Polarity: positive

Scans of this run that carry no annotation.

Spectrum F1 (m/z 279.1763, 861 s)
"121.0289","11"
"149.0242","100"
"150.0274","12"
"167.0346","5"

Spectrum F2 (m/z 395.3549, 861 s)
"99.0423","21"
"105.0385","18"
"115.9632","31"
"127.9802","19"
"133.9742","25"
"149.0237","20"
"189.0086","31"
"207.2182","20"
"235.8971","34"
"252.9157","18"
"261.8936","28"
"270.0482","18"
"272.9742","18"
"279.1139","21"
"315.0760","35"
"322.8388","25"
"328.8187","18"
"333.8231","23"
"347.8992","42"
"349.8379","31"
"349.8996","43"
"351.8329","100"
"353.9560","20"
"355.8029","51"
"361.9939","19"
"367.2039","25"
"369.8358","19"
"393.3114","21"

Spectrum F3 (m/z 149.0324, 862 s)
"93.0366","4"
"111.0425","8"
"121.0289","100"
"121.0373","34"
"122.0312","9"
"149.0357","13"

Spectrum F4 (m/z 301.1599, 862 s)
"95.0850","68"
"103.0771","56"
"128.9971","46"
"133.9715","42"
"140.9782","40"
"148.9621","44"
"150.9566","40"
"171.1082","100"
"194.9440","56"
"218.8695","47"
"227.1008","53"
"228.8969","42"
"228.9131","47"
"234.9042","44"
"240.8681","47"
"249.8938","44"
"249.9107","42"
"251.8967","49"
"251.9137","40"
"255.0699","40"
"262.8940","42"
"266.2454","47"
"267.9692","44"
"277.1710","63"
"277.8851","46"
"278.8607","46"
"278.8991","54"
"278.9272","49"

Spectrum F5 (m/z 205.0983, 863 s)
"93.0302","4"
"103.9805","3"
"117.9548","3"
"121.0293","15"
"121.9602","4"
"122.9750","3"
"133.9742","6"
"133.9839","4"
"136.9881","3"
"147.0977","3"
"149.0237","100"
"150.0263","12"
"150.0349","11"
"151.9853","3"
"152.9569","4"
"153.9791","3"
"153.9924","4"
"179.9790","4"
"181.9733","3"
"186.9883","3"
"198.9938","4"

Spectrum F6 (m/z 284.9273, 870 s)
"92.9484","16"
"114.9646","15"
"115.9657","15"
"118.9704","14"
"148.9611","29"
"185.0703","16"
"204.0791","14"
"210.8871","36"
"210.9056","17"
"228.8895","33"
"228.8971","25"
"231.9048","19"
"233.9006","60"
"233.9144","34"
"235.8933","32"
"238.8777","53"
"246.9025","15"
"251.9139","100"
"251.9410","17"
"252.9133","17"
"253.9069","35"
"256.8898","43"
"256.9039","41"
"261.8962","65"
"263.8892","21"
"275.9083","14"
"279.9040","87"
"281.8997","18"

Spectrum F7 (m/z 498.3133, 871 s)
"88.0416","6"
"98.9827","6"
"106.0502","12"
"155.0104","9"
"173.0348","4"
"239.2384","4"
"242.0422","4"
"260.0550","5"
"313.2742","100"
"313.2980","11"
"313.3232","3"
"314.2778","16"
"314.3163","4"
"326.2738","10"
"393.2396","33"
"394.2475","6"
"451.7527","4"
"451.7737","4"
"480.2689","11"

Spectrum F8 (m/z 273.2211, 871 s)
"91.9643","20"
"92.9534","20"
"105.0667","21"
"117.9881","24"
"133.9750","30"
"139.1105","71"
"150.9924","21"
"171.0789","21"
"173.9784","18"
"175.1495","26"
"193.0677","19"
"202.8998","20"
"209.8807","43"
"210.1373","19"
"212.8801","20"
"217.1494","36"
"225.9120","24"
"228.8899","19"
"228.9027","36"
"228.9779","19"
"232.9048","23"
"237.0606","19"
"248.9134","44"
"249.9646","51"
"251.9133","100"
"251.9307","21"
"269.8771","20"
"269.9176","34"

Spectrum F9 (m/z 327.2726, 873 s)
"86.0595","13"
"133.9748","27"
"135.1221","12"
"148.9655","13"
"148.9761","17"
"153.0705","12"
"153.1255","12"
"212.8762","36"
"228.8927","51"
"230.8864","17"
"233.8978","12"
"238.8815","19"
"246.9032","26"
"251.9077","24"
"256.8873","50"
"256.9201","12"
"261.8956","100"
"262.8953","19"
"263.8939","32"
"274.8704","12"
"279.9043","50"
"279.9083","79"
"279.9127","48"
"280.9084","36"
"281.8892","36"
"295.9457","12"
"309.0362","12"
"325.2710","23"

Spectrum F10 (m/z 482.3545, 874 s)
"104.0727","7"
"127.1468","7"
"155.0180","7"
"191.0099","7"
"193.8917","7"
"216.0761","10"
"225.0454","7"
"246.9309","7"
"256.9142","7"
"265.1799","7"
"300.8112","7"
"305.1063","7"
"310.3083","38"
"321.6519","7"
"322.8170","7"
"323.8271","9"
"328.1361","7"
"341.3067","100"
"342.3076","65"
"342.3413","11"
"343.3133","10"
"369.2708","7"
"382.8727","7"
"421.2772","20"
"436.8120","12"
"462.1111","7"
"464.3133","28"
"465.3904","7"

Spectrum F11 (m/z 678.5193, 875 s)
"109.0981","25"
"117.0913","38"
"122.0684","26"
"133.0840","71"
"140.0690","25"
"143.0341","24"
"158.1268","24"
"177.1206","66"
"184.0712","59"
"222.8850","24"
"242.1433","23"
"247.2034","100"
"313.2784","22"
"327.0915","30"
"376.9470","23"
"390.2164","23"
"393.7382","25"
"468.7451","24"
"493.3933","37"
"493.4695","24"
"561.1041","26"
"617.6270","23"
"643.8729","23"
"644.9571","24"
"661.4449","50"
"661.4631","74"
"663.4567","35"
"675.4432","65"

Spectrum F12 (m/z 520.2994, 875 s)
"130.0511","30"
"145.9552","45"
"156.0401","34"
"179.1347","38"
"184.0733","30"
"191.8869","29"
"193.8853","30"
"194.9996","46"
"195.0090","36"
"206.8768","30"
"210.9213","31"
"217.8810","29"
"235.1365","32"
"239.8998","31"
"299.0534","30"
"301.7970","31"
"313.2745","45"
"318.9751","29"
"337.2806","51"
"397.8058","65"
"400.1154","29"
"410.7991","36"
"415.2239","48"
"422.8411","59"
"433.2319","100"
"433.2492","66"
"455.9737","34"
"486.3406","37"

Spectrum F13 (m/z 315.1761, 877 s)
"97.1003","34"
"112.1054","48"
"135.9651","35"
"165.1760","35"
"171.1210","36"
"178.0770","40"
"204.0156","34"
"217.8629","35"
"236.8739","100"
"239.8927","39"
"245.0702","39"
"245.8904","41"
"249.2191","35"
"251.2265","37"
"251.9150","74"
"252.9157","46"
"261.1346","39"
"263.2291","40"
"264.9033","35"
"267.8991","39"
"269.1433","35"
"269.9193","39"
"274.1921","36"
"276.9025","36"
"277.8978","35"
"279.9303","35"
"297.2428","35"
"313.3738","54"

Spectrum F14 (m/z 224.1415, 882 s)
"91.0536","100"
"92.0597","16"
"93.0627","23"
"93.0693","64"
"96.9344","14"
"102.9486","30"
"114.9544","27"
"114.9667","18"
"115.9682","15"
"116.9721","38"
"117.9806","17"
"121.0655","49"
"132.9583","36"
"132.9671","41"
"133.9733","14"
"148.9598","43"
"150.9566","24"
"155.9755","91"
"156.9835","15"
"161.9705","35"
"163.0409","22"
"163.9683","19"
"164.0428","14"
"165.0543","54"
"177.9538","63"
"179.0486","15"
"187.9671","14"
"200.9746","26"

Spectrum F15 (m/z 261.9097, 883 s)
"113.0979","23"
"115.9661","57"
"116.9738","43"
"121.0642","21"
"133.9789","28"
"146.9756","26"
"150.9626","27"
"163.9741","20"
"173.0166","21"
"177.0020","20"
"179.9798","20"
"202.0111","24"
"203.8866","24"
"209.8968","100"
"210.8947","22"
"211.8952","43"
"220.1714","24"
"221.8943","21"
"222.8713","21"
"229.9124","26"
"233.9058","19"
"237.8957","38"
"246.9017","31"
"248.9002","20"
"251.9039","23"
"251.9623","22"
"255.9035","48"
"256.8884","70"

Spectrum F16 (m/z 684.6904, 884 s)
"85.0639","30"
"111.1221","20"
"115.0616","20"
"189.1295","23"
"264.2706","79"
"265.2684","47"
"270.2764","47"
"282.2811","100"
"292.3008","45"
"293.3055","32"
"300.2848","76"
"310.3185","98"
"311.3174","29"
"328.3239","29"
"346.1548","20"
"346.3400","21"
"355.0753","26"
"376.8727","20"
"429.0933","35"
"525.1072","24"
"526.3709","20"
"578.7792","20"
"589.4921","27"
"621.7311","23"
"648.6192","30"
"666.6491","24"
"667.6422","38"
"682.5109","20"

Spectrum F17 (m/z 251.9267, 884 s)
"95.9542","19"
"106.0655","24"
"109.1045","30"
"115.9644","96"
"116.0605","26"
"131.0873","49"
"133.9768","22"
"133.9857","25"
"135.0296","21"
"153.9449","27"
"155.0409","31"
"169.0945","22"
"190.9042","23"
"194.0197","24"
"196.9688","100"
"203.0547","25"
"204.8978","24"
"205.9443","30"
"217.8820","42"
"228.0176","32"
"229.8869","21"
"233.1946","23"
"241.9932","30"
"242.0385","30"
"247.8700","29"
"248.8978","20"
"249.8962","31"
"250.1649","22"

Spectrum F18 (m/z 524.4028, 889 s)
"86.0960","6"
"104.1051","13"
"149.1190","4"
"184.0742","51"
"185.0778","4"
"270.3112","10"
"273.0071","4"
"275.8880","4"
"296.3380","6"
"298.3474","5"
"375.3171","4"
"385.2518","4"
"400.7938","5"
"401.7848","9"
"410.2625","4"
"439.8410","8"
"459.8304","7"
"478.8346","4"
"495.8305","11"
"495.8495","8"
"496.8356","4"
"505.1476","4"
"507.3748","4"
"509.0049","4"
"509.4047","6"
"510.4095","5"
"522.3452","4"
"522.6010","100"

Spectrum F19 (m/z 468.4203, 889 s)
"89.0583","15"
"91.0520","7"
"97.1033","10"
"133.0849","18"
"158.1288","9"
"164.0839","8"
"177.1108","33"
"189.0159","9"
"221.1397","11"
"265.9683","8"
"266.1524","10"
"283.1761","100"
"283.2100","13"
"284.0459","9"
"284.1801","11"
"285.2081","8"
"289.1486","7"
"289.9770","8"
"321.8111","8"
"325.1343","7"
"345.8131","9"
"387.8643","7"
"391.1483","9"
"391.7420","8"
"402.1942","8"
"449.2939","9"
"451.3630","10"
"466.8479","11"

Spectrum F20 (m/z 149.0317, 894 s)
"79.0156","15"
"88.0735","6"
"104.0586","10"
"106.9033","15"
"108.0406","5"
"111.0447","11"
"121.0295","94"
"121.0362","67"
"122.0329","12"
"123.9621","100"
"123.9747","44"
"124.9555","4"
"125.0411","4"
"132.1017","12"
"133.0782","11"
"146.9789","18"

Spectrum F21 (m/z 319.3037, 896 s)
"85.0980","29"
"89.0672","100"
"94.0726","20"
"107.0626","30"
"107.0729","51"
"133.0906","25"
"148.1187","27"
"151.1017","47"
"155.9935","29"
"159.9822","23"
"176.0644","24"
"177.0672","29"
"182.0724","28"
"185.1590","25"
"189.0790","30"
"206.0981","26"
"215.1788","51"
"227.8674","20"
"227.8812","26"
"236.1705","22"
"243.8949","27"
"243.9093","34"
"257.8942","25"
"260.9046","21"
"281.8186","29"
"287.2359","27"
"297.9030","21"
"309.9465","31"

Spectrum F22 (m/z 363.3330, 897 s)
"81.0713","5"
"85.1079","6"
"107.0710","9"
"111.1189","5"
"129.0962","5"
"133.0853","6"
"139.9676","6"
"140.0708","5"
"147.0605","5"
"152.0625","7"
"153.0667","5"
"155.1781","5"
"175.0190","12"
"195.1256","13"
"196.1257","5"
"228.8922","7"
"233.0380","6"
"248.9026","5"
"251.0477","100"
"251.1295","6"
"252.0514","21"
"256.9020","5"
"271.0579","5"
"280.2480","5"
"283.0741","5"
"303.0589","5"
"306.9944","5"
"329.0685","5"

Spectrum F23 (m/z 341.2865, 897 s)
"95.0894","22"
"109.0997","25"
"126.0892","37"
"129.0875","25"
"148.9627","35"
"149.0162","22"
"174.0329","19"
"175.0239","22"
"182.1488","18"
"183.1046","25"
"198.9809","23"
"240.9965","20"
"245.8976","18"
"265.2473","19"
"273.0222","18"
"279.8996","22"
"294.8275","18"
"296.2934","21"
"299.9542","20"
"301.1432","39"
"305.2462","39"
"309.0416","23"
"324.1062","32"
"325.1536","18"
"327.1441","18"
"338.1049","22"
"339.2844","100"
"339.3079","27"

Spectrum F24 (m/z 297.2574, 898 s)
"77.0386","25"
"79.0537","28"
"95.0835","22"
"96.0517","36"
"109.1038","35"
"115.9616","30"
"123.0667","31"
"128.8354","71"
"133.0870","21"
"177.1100","27"
"195.1215","25"
"211.0837","21"
"215.8835","22"
"220.1283","35"
"221.8920","27"
"228.9617","24"
"229.1436","100"
"232.1251","23"
"237.1243","34"
"246.8949","23"
"247.2414","22"
"249.9494","24"
"252.9011","56"
"269.9274","22"
"281.2484","25"
"283.0333","54"
"290.9267","35"
"295.1904","29"

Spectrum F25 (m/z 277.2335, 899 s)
"81.0754","3"
"93.0762","6"
"118.9662","3"
"121.0227","4"
"121.0591","3"
"129.0682","7"
"133.0376","3"
"141.1091","3"
"142.0782","3"
"148.9994","4"
"149.0236","100"
"149.0576","4"
"150.0238","5"
"157.1044","4"
"165.0914","3"
"165.1268","7"
"167.0335","6"
"171.0359","9"
"173.0396","7"
"173.0553","3"
"179.1449","4"
"189.1569","7"
"201.0428","8"
"219.0583","16"
"235.1682","6"
"251.9793","3"
"272.9489","3"
"275.1156","3"

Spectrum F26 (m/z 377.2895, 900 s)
"89.0604","27"
"115.9616","23"
"115.9946","27"
"119.0865","29"
"127.0778","23"
"133.0889","78"
"136.0633","25"
"138.0580","28"
"149.9464","25"
"150.9077","25"
"153.0699","33"
"159.0599","26"
"169.0985","28"
"173.0770","26"
"195.1183","43"
"251.0497","69"
"265.9083","23"
"274.9455","30"
"275.2781","25"
"279.0862","27"
"309.1573","45"
"310.1325","24"
"310.2215","25"
"327.0530","63"
"342.0713","26"
"374.2946","30"
"375.2569","100"
"375.3171","25"

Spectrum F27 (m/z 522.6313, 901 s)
"177.1141","11"
"184.0836","7"
"236.8792","7"
"268.3140","8"
"270.0794","7"
"270.3184","100"
"270.8648","8"
"271.3217","25"
"283.1694","8"
"296.3267","19"
"297.3338","10"
"298.3480","69"
"299.3515","19"
"301.1378","6"
"302.6832","6"
"321.8092","7"
"361.8189","7"
"385.1767","6"
"397.7988","13"
"399.7893","9"
"415.7722","6"
"421.8328","7"
"474.1818","9"
"479.4009","6"
"495.8328","17"
"496.8242","20"
"496.8300","25"

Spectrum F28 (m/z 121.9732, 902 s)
"76.6200","92"
"77.4894","75"
"101.6275","67"
"103.2311","83"
"104.4431","100"
"108.4930","67"

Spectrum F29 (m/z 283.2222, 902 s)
"115.9658","19"
"126.0531","10"
"128.0629","14"
"140.9836","10"
"144.0979","10"
"155.0733","11"
"169.0646","11"
"171.0824","100"
"173.0468","10"
"213.1233","46"
"213.1391","40"
"214.1349","44"
"228.1425","22"
"228.8945","11"
"229.8915","11"
"233.8963","27"
"241.1462","13"
"241.1615","21"
"241.1842","10"
"243.1949","12"
"249.8841","11"
"251.9329","28"
"252.0862","12"
"253.8913","16"
"256.8824","28"
"279.9020","29"
"281.0983","14"
"281.1405","17"

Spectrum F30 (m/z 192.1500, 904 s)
"78.0483","9"
"79.0577","7"
"80.0572","6"
"89.0445","10"
"92.0700","7"
"94.0385","11"
"97.0958","10"
"104.0633","5"
"105.0697","94"
"106.0749","17"
"107.0496","37"
"107.0753","12"
"108.0851","10"
"108.9036","19"
"108.9171","21"
"117.0306","7"
"121.9687","9"
"123.9633","7"
"133.0650","93"
"134.0672","9"
"135.0429","100"
"135.1061","10"
"146.9807","9"
"152.0759","10"
"160.0519","11"
"161.1285","8"
"167.9836","9"
"169.9535","8"

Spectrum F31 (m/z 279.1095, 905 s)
"121.0272","11"
"122.0284","4"
"128.1361","3"
"149.0238","100"
"150.0267","10"
"167.0322","9"
"171.0358","13"
"173.0468","6"
"183.0376","4"
"184.0400","3"
"201.0466","16"
"219.0580","23"
"220.0648","8"
"223.0862","3"
"223.2120","3"
"246.0537","4"
"260.2399","3"

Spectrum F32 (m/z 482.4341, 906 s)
"89.0594","14"
"133.0871","13"
"155.0104","4"
"177.1121","21"
"178.1097","4"
"183.2123","4"
"189.0916","4"
"202.1036","6"
"203.1180","4"
"223.0702","4"
"225.0440","4"
"227.0380","6"
"239.1748","5"
"260.0349","5"
"265.1600","9"
"283.1763","100"
"283.2157","4"
"284.1748","13"
"299.0693","5"
"299.1076","6"
"305.2668","4"
"456.0587","5"
"465.3683","24"
"465.3847","40"
"465.4333","4"
"466.3833","7"
"480.3748","5"
"480.5528","5"

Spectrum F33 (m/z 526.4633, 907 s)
"89.0575","9"
"133.0873","12"
"140.0636","3"
"177.1140","7"
"184.0755","5"
"221.1413","7"
"283.1708","4"
"327.2021","100"
"327.2305","10"
"328.2073","23"
"496.8290","6"
"509.4113","11"
"510.4090","5"
"523.6055","28"
"524.6052","17"

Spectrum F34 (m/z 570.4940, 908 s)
"89.0606","18"
"118.0871","4"
"133.0874","11"
"177.1104","9"
"177.1208","6"
"183.2120","4"
"252.2893","4"
"264.2705","8"
"282.2849","15"
"283.2794","4"
"300.2804","3"
"315.2867","3"
"327.2107","5"
"353.2127","4"
"371.2282","100"
"371.2615","10"
"372.2297","12"
"372.2437","11"
"373.2254","5"
"518.4877","3"
"536.5099","6"
"553.4313","20"
"553.4700","6"
"554.4293","4"
"554.4478","4"
"554.5214","32"
"555.5187","8"
"555.5388","7"

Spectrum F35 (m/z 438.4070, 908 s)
"89.0604","9"
"133.0853","17"
"133.1008","4"
"151.0986","4"
"177.1113","7"
"195.1252","4"
"195.1387","4"
"239.1495","100"
"239.1810","6"
"239.1969","5"
"240.1546","15"
"241.1521","4"
"421.3601","6"

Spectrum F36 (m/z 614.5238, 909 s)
"89.0597","13"
"133.0877","24"
"167.0553","13"
"168.0597","9"
"177.1100","9"
"221.1333","9"
"239.0900","15"
"285.0143","22"
"286.0076","26"
"287.0074","11"
"301.0603","10"
"337.2687","24"
"355.0812","17"
"356.0735","28"
"357.0605","9"
"357.0774","22"
"359.0766","15"
"359.3063","9"
"415.2554","100"
"416.2514","37"
"417.2580","12"
"420.9948","16"
"597.4580","18"
"597.4719","14"
"612.1733","33"
"612.1880","21"
"612.3364","9"
"612.3994","10"

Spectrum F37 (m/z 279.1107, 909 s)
"93.0701","4"
"107.0927","5"
"108.0438","6"
"109.0924","7"
"121.0254","5"
"121.0366","12"
"133.0429","5"
"149.0226","100"
"149.0369","32"
"149.0574","5"
"150.0292","9"
"154.0817","9"
"173.0530","9"
"175.1151","6"
"183.0321","7"
"201.0418","11"
"201.0521","11"
"201.0621","7"
"202.0547","5"
"208.8743","5"
"219.0372","7"
"219.0588","36"
"219.0870","5"
"219.1029","9"
"220.0589","8"
"233.0660","6"
"248.1014","5"
"277.1047","5"

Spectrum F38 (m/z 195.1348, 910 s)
"106.9296","3"
"107.0500","14"
"107.0642","6"
"118.9662","7"
"135.0451","100"
"135.8491","3"
"135.8830","3"
"136.0503","28"
"136.0919","7"
"148.1132","9"
"151.0676","3"
"174.9328","4"
"178.1301","6"
"193.1400","6"
"195.1386","7"

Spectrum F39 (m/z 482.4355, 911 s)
"89.0604","5"
"133.0866","19"
"177.1128","15"
"195.1235","5"
"239.1474","3"
"283.1760","100"
"283.2132","9"
"284.1790","10"
"465.3902","16"

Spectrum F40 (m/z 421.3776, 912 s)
"89.0606","52"
"117.9632","32"
"127.1115","58"
"133.0853","26"
"140.0690","21"
"149.0216","100"
"150.0289","24"
"151.1022","55"
"152.0306","21"
"167.0345","30"
"180.0538","22"
"209.2328","25"
"220.0170","27"
"225.1235","25"
"237.8816","22"
"239.1464","61"
"240.8919","22"
"245.0222","24"
"248.1400","24"
"255.0113","23"
"286.8521","26"
"357.2910","23"
"362.2153","31"
"362.8333","24"
"363.0782","29"
"375.1955","24"
"419.2619","100"
"419.2739","76"

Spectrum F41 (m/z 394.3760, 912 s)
"89.0600","13"
"133.0871","21"
"149.0229","4"
"151.0965","6"
"177.1104","7"
"195.1238","100"
"196.1275","9"
"375.3035","4"

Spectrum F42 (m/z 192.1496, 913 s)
"85.9360","4"
"89.0344","9"
"91.0549","8"
"92.9077","8"
"103.0631","7"
"105.0353","6"
"105.0705","74"
"106.0749","8"
"107.0496","22"
"107.0595","8"
"108.0501","18"
"108.9041","22"
"119.0865","6"
"121.9649","20"
"121.9873","4"
"123.9718","7"
"133.0358","5"
"133.0654","100"
"133.1118","11"
"134.1026","6"
"135.0442","93"
"153.9335","7"
"154.8941","7"
"162.0860","7"
"176.0705","10"
"176.1314","8"
"190.1203","6"
"190.1667","9"

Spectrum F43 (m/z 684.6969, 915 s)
"117.0922","13"
"135.1206","13"
"225.0466","39"
"239.0967","12"
"254.2890","13"
"264.2721","41"
"270.2821","14"
"282.2847","83"
"282.3109","33"
"285.0090","21"
"292.3004","14"
"293.2761","13"
"293.3044","16"
"299.0638","23"
"300.2869","23"
"300.3067","24"
"310.3139","40"
"311.3185","20"
"328.3193","20"
"355.0783","15"
"359.0269","36"
"359.0391","26"
"361.0363","13"
"426.3972","13"
"429.0868","44"
"431.0967","15"
"666.6385","100"
"667.6409","33"

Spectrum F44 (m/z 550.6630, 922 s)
"116.0028","6"
"117.0902","7"
"118.0862","7"
"129.0875","7"
"140.0708","6"
"144.9961","7"
"157.0641","7"
"195.0916","7"
"196.8617","6"
"201.9241","7"
"244.0264","6"
"251.2702","7"
"262.2589","7"
"279.1190","8"
"284.9729","6"
"289.9301","7"
"298.2862","6"
"298.3475","100"
"298.3682","15"
"299.3580","21"
"334.9764","7"
"344.1725","7"
"344.1924","7"
"365.2254","8"
"389.2433","7"
"399.3197","6"
"521.2592","7"
"548.6208","7"

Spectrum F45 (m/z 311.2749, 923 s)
"93.0686","72"
"101.0589","54"
"119.0865","56"
"133.9697","64"
"137.1566","60"
"142.9407","68"
"151.0977","46"
"160.9828","58"
"161.0197","52"
"170.1072","70"
"198.1870","48"
"209.0779","54"
"220.1374","44"
"238.1225","46"
"239.1156","50"
"239.1475","100"
"240.1702","78"
"263.2180","90"
"270.2763","100"
"270.2853","92"
"277.2092","58"
"278.1914","60"
"293.9555","50"
"309.1341","54"
"309.1695","72"
"309.1951","52"
"309.3000","50"
"311.2730","98"

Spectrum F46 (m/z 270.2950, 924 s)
"74.9290","5"
"93.0671","5"
"97.0384","5"
"107.0864","8"
"109.0629","6"
"115.9979","4"
"119.0848","4"
"121.1029","5"
"134.9691","5"
"142.0873","6"
"151.0977","4"
"158.1545","100"
"158.1827","6"
"159.1598","12"
"159.1970","5"
"161.1013","4"
"176.1619","4"
"193.1443","5"
"195.1215","4"
"200.0837","5"
"205.9970","5"
"214.1551","4"
"214.2111","4"
"219.8740","6"
"250.9874","8"
"253.0618","6"
"258.1992","4"
"265.9957","6"

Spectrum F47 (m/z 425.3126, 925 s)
"80.0504","20"
"107.0880","21"
"118.9428","20"
"121.9653","19"
"129.0701","19"
"131.0043","18"
"133.0870","28"
"133.1100","22"
"137.0974","18"
"140.0707","46"
"149.0214","48"
"167.0345","30"
"174.0168","19"
"195.1236","18"
"196.1257","18"
"216.9149","17"
"239.1490","100"
"268.1873","21"
"277.1837","18"
"331.0181","20"
"363.1978","21"
"384.0869","18"
"384.7352","19"
"385.1750","33"
"407.3203","29"
"408.3423","19"
"409.2864","19"
"423.3510","18"

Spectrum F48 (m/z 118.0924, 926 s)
"86.0936","85"
"86.1021","56"
"89.0401","100"
"109.0981","29"

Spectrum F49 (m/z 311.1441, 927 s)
"89.0604","19"
"98.9829","16"
"128.0668","21"
"131.9733","20"
"142.9374","89"
"142.9517","20"
"142.9700","21"
"180.1113","19"
"181.0802","26"
"183.0818","20"
"196.1192","17"
"201.1266","16"
"217.8900","23"
"221.1492","20"
"226.0317","20"
"237.1101","20"
"240.0658","23"
"241.1248","20"
"244.9264","17"
"251.0761","19"
"276.0915","20"
"284.2394","18"
"293.2919","17"
"307.1151","25"
"309.1346","100"
"309.2354","17"
"309.2946","20"
"309.3216","20"

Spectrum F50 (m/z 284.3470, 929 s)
"79.0523","29"
"99.0438","30"
"113.9657","38"
"137.1333","30"
"141.0727","30"
"145.1030","29"
"165.0108","28"
"172.1707","100"
"172.1880","30"
"175.0158","40"
"203.9194","30"
"208.8831","37"
"210.2194","37"
"219.8604","37"
"223.1685","27"
"231.9036","33"
"233.1548","30"
"236.8731","51"
"236.9004","32"
"238.8600","29"
"240.2295","29"
"247.9206","29"
"249.8938","28"
"250.1552","27"
"251.9097","40"
"254.8915","46"
"261.8915","54"
"282.2839","32"

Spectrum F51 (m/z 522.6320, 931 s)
"117.0886","14"
"135.0439","14"
"175.1130","13"
"177.0571","22"
"184.0705","17"
"204.1578","14"
"227.0801","15"
"237.1478","14"
"239.0446","16"
"268.3302","15"
"269.2513","15"
"270.3120","100"
"270.3310","30"
"284.3504","13"
"298.3521","77"
"299.3368","26"
"311.3441","15"
"317.0179","13"
"319.8000","19"
"324.8390","15"
"337.2666","13"
"359.1371","16"
"359.2120","15"
"395.2707","17"
"432.0858","15"
"457.1329","17"
"495.8393","62"
"496.8422","20"
